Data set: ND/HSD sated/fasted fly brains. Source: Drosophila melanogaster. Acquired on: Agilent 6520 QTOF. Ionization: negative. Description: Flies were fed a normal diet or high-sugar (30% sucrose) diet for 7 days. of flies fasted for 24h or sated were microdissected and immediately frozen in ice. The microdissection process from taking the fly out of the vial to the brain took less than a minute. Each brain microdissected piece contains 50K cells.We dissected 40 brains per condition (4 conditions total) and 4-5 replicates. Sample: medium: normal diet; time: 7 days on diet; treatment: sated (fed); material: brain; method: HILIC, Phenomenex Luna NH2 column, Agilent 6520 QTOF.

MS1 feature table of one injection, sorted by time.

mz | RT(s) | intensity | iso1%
255.233 | 1469 | 6.9e2 | -
353.859 | 1470 | 1.1e3 | -
490.805 | 1471 | 9.7e2 | -
176.933 | 1473 | 1.1e3 | -
276.930 | 1473 | 8.1e2 | -
432.833 | 1473 | 7.8e2 | -
330.904 | 1474 | 1.3e3 | -
431.837 | 1474 | 7.5e2 | -
194.942 | 1475 | 2.3e3 | -
272.881 | 1475 | 1.4e3 | -
254.908 | 1475 | 1.1e3 | -
353.856 | 1475 | 8.4e2 | -
212.918 | 1475 | 8.2e2 | -
137.936 | 1476 | 1.2e3 | -
134.973 | 1476 | 8.0e2 | -
285.050 | 1476 | 7.4e2 | -
252.924 | 1477 | 1.0e3 | -
176.937 | 1477 | 8.2e2 | -
276.883 | 1477 | 7.1e2 | -
502.838 | 1478 | 8.9e2 | -
682.790 | 1479 | 1.1e3 | -
551.809 | 1479 | 6.6e2 | -
579.815 | 1480 | 2.0e3 | -
413.875 | 1480 | 1.2e3 | -
596.814 | 1480 | 1.2e3 | -
390.864 | 1480 | 1.0e3 | -
413.823 | 1480 | 9.9e2 | -
622.822 | 1480 | 9.3e2 | -
275.883 | 1480 | 6.6e2 | -
477.839 | 1481 | 1.2e3 | -
596.810 | 1481 | 1.0e3 | -
332.887 | 1481 | 6.8e2 | -
358.877 | 1482 | 1.2e3 | -
655.794 | 1483 | 1.2e3 | -
639.783 | 1483 | 1.1e3 | -
330.848 | 1483 | 8.0e2 | -
288.912 | 1484 | 1.3e3 | -
254.907 | 1484 | 1.3e3 | -
254.958 | 1484 | 8.2e2 | -
198.951 | 1484 | 8.1e2 | -
478.835 | 1484 | 7.2e2 | -
380.905 | 1485 | 1.5e3 | -
374.850 | 1485 | 1.1e3 | -
314.890 | 1485 | 8.5e2 | -
98.952 | 1485 | 8.2e2 | -
432.827 | 1485 | 8.1e2 | -
373.862 | 1485 | 7.2e2 | -
759.767 | 1486 | 7.2e2 | -
176.977 | 1487 | 6.7e2 | -
442.872 | 1488 | 1.1e3 | -
212.915 | 1489 | 8.4e2 | -
196.910 | 1490 | 8.0e2 | -
150.940 | 1491 | 6.9e2 | -
551.820 | 1491 | 6.7e2 | -
257.924 | 1494 | 2.3e3 | -
270.880 | 1494 | 2.1e3 | -
260.922 | 1494 | 1.2e3 | -
186.974 | 1494 | 1.0e3 | -
137.939 | 1494 | 9.4e2 | -
134.971 | 1494 | 8.5e2 | -
432.834 | 1494 | 8.0e2 | -
254.960 | 1494 | 7.6e2 | -
550.769 | 1495 | 8.2e2 | -
270.929 | 1495 | 8.2e2 | -
390.869 | 1496 | 7.8e2 | -
285.047 | 1496 | 6.7e2 | -
314.893 | 1497 | 9.9e2 | -
176.932 | 1498 | 1.4e3 | -
259.919 | 1498 | 1.2e3 | -
761.765 | 1498 | 8.2e2 | 48
318.888 | 1499 | 2.0e3 | -
157.126 | 1500 | 8.4e2 | -
492.802 | 1502 | 6.7e2 | -
537.804 | 1503 | 9.4e2 | -
270.883 | 1504 | 2.2e3 | -
413.823 | 1504 | 1.1e3 | -
254.905 | 1504 | 1.1e3 | -
759.769 | 1504 | 7.6e2 | -
339.897 | 1505 | 9.1e2 | -
700.802 | 1505 | 7.5e2 | -
762.763 | 1506 | 7.3e2 | -
416.872 | 1507 | 1.3e3 | 31
196.908 | 1507 | 1.1e3 | -
442.868 | 1507 | 1.0e3 | -
372.866 | 1508 | 1.1e3 | -
186.977 | 1509 | 1.0e3 | -
137.935 | 1509 | 9.7e2 | -
255.232 | 1509 | 8.3e2 | -
212.916 | 1509 | 8.1e2 | -
175.956 | 1509 | 6.9e2 | -
332.889 | 1510 | 7.9e2 | -
374.856 | 1511 | 1.2e3 | -
272.880 | 1511 | 9.5e2 | -
516.808 | 1512 | 8.3e2 | -
452.820 | 1512 | 7.7e2 | -
150.938 | 1512 | 7.0e2 | -
358.878 | 1513 | 1.2e3 | -
681.792 | 1515 | 8.7e2 | -
734.775 | 1515 | 8.0e2 | -
313.899 | 1515 | 6.9e2 | -
551.819 | 1515 | 6.9e2 | -
254.907 | 1516 | 1.2e3 | -
621.824 | 1516 | 8.1e2 | -
551.810 | 1516 | 7.1e2 | -
378.991 | 1516 | 7.1e2 | -
134.973 | 1518 | 7.8e2 | -
716.759 | 1518 | 7.2e2 | -
270.931 | 1521 | 9.6e2 | -
622.822 | 1521 | 8.6e2 | -
984.000 | 1521 | 7.8e2 | -
431.831 | 1521 | 7.0e2 | -
214.914 | 1523 | 1.8e3 | -
708.769 | 1523 | 7.4e2 | -
1030.013 | 1524 | 1.0e3 | -
759.770 | 1524 | 6.7e2 | -
442.871 | 1525 | 9.4e2 | -
353.856 | 1527 | 1.1e3 | -
176.930 | 1528 | 1.0e3 | -
379.908 | 1528 | 9.0e2 | -
597.819 | 1528 | 6.7e2 | -
596.808 | 1529 | 9.7e2 | -
413.854 | 1530 | 1.3e3 | -
255.234 | 1530 | 9.0e2 | -
212.918 | 1531 | 7.9e2 | -
554.818 | 1533 | 1.1e3 | -
864.738 | 1533 | 7.5e2 | 53
838.740 | 1533 | 7.0e2 | -
657.791 | 1535 | 1.2e3 | -
197.040 | 1537 | 9.6e2 | -
254.957 | 1537 | 8.8e2 | -
716.763 | 1537 | 6.7e2 | -
132.937 | 1538 | 2.3e3 | -
122.033 | 1538 | 1.8e3 | -
137.937 | 1538 | 1.5e3 | -
330.903 | 1538 | 1.4e3 | -
416.872 | 1538 | 1.4e3 | -
314.894 | 1538 | 1.2e3 | -
432.831 | 1538 | 1.0e3 | -
295.888 | 1538 | 7.4e2 | -
656.792 | 1539 | 2.3e3 | -
579.816 | 1539 | 2.2e3 | -
138.937 | 1539 | 1.6e3 | -
196.909 | 1539 | 1.5e3 | -
372.864 | 1539 | 1.5e3 | -
760.766 | 1539 | 1.3e3 | -
157.124 | 1539 | 1.3e3 | -
354.855 | 1539 | 1.3e3 | -
272.882 | 1539 | 1.3e3 | -
150.939 | 1539 | 1.2e3 | -
553.817 | 1539 | 1.1e3 | -
639.783 | 1539 | 1.0e3 | -
672.753 | 1539 | 9.8e2 | -
252.921 | 1539 | 9.0e2 | -
198.953 | 1539 | 8.8e2 | -
141.017 | 1539 | 8.3e2 | -
276.879 | 1539 | 7.7e2 | -
275.885 | 1539 | 7.6e2 | -
271.880 | 1539 | 7.1e2 | -
332.889 | 1539 | 6.9e2 | -
312.982 | 1539 | 6.8e2 | -
176.935 | 1540 | 1.3e3 | -
358.880 | 1540 | 1.3e3 | -
596.813 | 1540 | 1.3e3 | -
734.769 | 1540 | 1.1e3 | -
252.925 | 1540 | 1.0e3 | -
233.044 | 1540 | 8.1e2 | -
551.815 | 1540 | 7.5e2 | -
192.904 | 1541 | 2.2e3 | -
212.914 | 1541 | 1.1e3 | -
94.982 | 1541 | 9.8e2 | -
330.848 | 1541 | 8.3e2 | -
516.804 | 1541 | 8.1e2 | -
392.857 | 1541 | 7.6e2 | -
177.040 | 1541 | 7.5e2 | -
176.977 | 1541 | 7.1e2 | -
598.810 | 1541 | 6.6e2 | -
439.875 | 1542 | 1.8e3 | -
612.786 | 1542 | 1.5e3 | -
114.927 | 1542 | 1.2e3 | -
759.768 | 1542 | 7.9e2 | -
452.825 | 1542 | 7.8e2 | -
459.829 | 1542 | 6.8e2 | -
682.790 | 1543 | 1.2e3 | -
186.974 | 1543 | 1.1e3 | -
812.747 | 1543 | 6.8e2 | 58
691.978 | 1544 | 9.2e2 | -
492.803 | 1544 | 7.6e2 | -
559.805 | 1544 | 6.7e2 | -
983.986 | 1545 | 7.1e2 | -
441.872 | 1546 | 1.5e3 | -
276.932 | 1546 | 7.5e2 | -
413.826 | 1548 | 1.3e3 | -
337.066 | 1548 | 7.0e2 | -
254.908 | 1549 | 1.3e3 | -
708.772 | 1549 | 7.1e2 | -
761.770 | 1549 | 7.0e2 | -
176.931 | 1550 | 1.4e3 | -
372.862 | 1551 | 1.5e3 | -
478.837 | 1551 | 8.8e2 | -
287.912 | 1552 | 7.9e2 | -
